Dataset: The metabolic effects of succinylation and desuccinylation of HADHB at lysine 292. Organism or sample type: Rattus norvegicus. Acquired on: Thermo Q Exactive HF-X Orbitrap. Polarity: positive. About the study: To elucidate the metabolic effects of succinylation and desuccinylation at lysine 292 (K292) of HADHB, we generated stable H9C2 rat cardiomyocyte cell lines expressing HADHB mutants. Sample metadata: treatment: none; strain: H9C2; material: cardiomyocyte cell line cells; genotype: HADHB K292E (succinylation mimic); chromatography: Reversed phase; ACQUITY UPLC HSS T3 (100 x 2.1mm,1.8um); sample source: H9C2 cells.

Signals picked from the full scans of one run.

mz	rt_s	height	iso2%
128.042	537	1.5e6	-
592.987	537	1.5e6	-
151.097	537	1.3e6	-
97.515	538	7.0e6	-
881.663	538	3.3e6	-
110.006	538	1.7e6	-
440.087	538	1.1e6	-
196.028	538	1.0e6	-
174.953	539	3.1e6	-
197.018	540	2.7e6	-
364.982	540	2.0e6	-
119.025	540	2.0e6	-
133.530	540	1.2e6	-
160.010	540	1.0e6	-
138.495	541	6.6e6	-
116.524	541	5.3e6	-
215.981	541	3.8e6	-
126.535	541	2.2e6	-
202.995	541	8.4e5	-
322.465	542	1.5e6	-
167.982	542	9.4e5	-
110.012	543	5.2e6	-
370.963	543	4.2e6	-
199.975	543	2.7e6	-
241.002	543	1.3e6	-
208.070	543	1.9e6	-
96.961	543	1.1e6	-
90.009	544	7.2e6	-
105.520	544	5.3e6	-
202.016	544	2.2e6	-
881.717	544	2.0e6	-
188.049	544	1.8e6	-
171.993	544	1.6e6	-
205.057	544	1.0e6	-
364.480	545	8.0e6	-
110.029	545	7.0e6	-
145.035	546	5.1e6	-
77.999	546	3.0e6	-
610.187	546	2.3e6	-
84.058	546	1.7e6	-
121.024	546	1.3e6	-
131.035	546	1.2e6	-
238.953	546	1.0e6	-
120.102	546	8.7e5	-
150.057	546	3.3e6	-
119.523	546	3.1e6	-
194.022	546	2.0e6	-
112.023	546	1.1e6	-
281.022	546	7.6e5	-
212.011	546	6.3e5	-
125.035	547	1.1e6	-
294.931	547	8.5e5	-
82.023	547	8.1e5	-
110.028	548	5.5e6	-
125.530	548	2.9e6	-
185.050	548	1.7e6	-
107.518	548	1.3e6	-
252.967	548	1.3e6	-
163.046	548	9.0e5	-
133.033	548	8.5e5	-
99.014	549	7.1e6	-
210.009	549	4.4e6	-
181.978	549	3.3e6	-
187.017	549	2.0e6	-
232.961	549	1.5e6	-
334.883	549	1.3e6	-
160.984	549	1.2e6	-
239.030	549	1.1e6	-
125.535	549	9.9e5	-
225.031	549	7.3e5	-
141.014	549	1.3e6	-
228.196	549	1.2e6	-
110.322	549	7.4e5	-
167.998	550	4.6e6	-
114.526	550	3.6e6	-
378.958	550	2.1e6	-
196.980	550	2.0e6	-
126.022	550	1.5e6	-
270.933	550	1.3e6	-
253.963	550	8.8e5	-
89.060	551	2.4e6	-
98.516	551	1.4e6	-
122.025	551	1.2e6	-
233.960	551	9.5e5	-
181.122	551	8.1e5	-
153.091	551	7.5e5	-
329.935	552	2.4e6	-
110.006	552	1.4e6	-
149.506	552	1.2e6	-
612.182	552	1.1e6	-
239.011	552	1.0e6	-
138.055	552	9.8e5	-
330.009	552	9.1e5	-
520.140	552	9.1e5	-
196.974	552	7.5e5	-
106.066	552	7.0e5	-
108.015	552	1.0e6	-
129.993	552	9.4e5	-
83.067	552	9.0e5	-
150.020	552	8.7e5	-
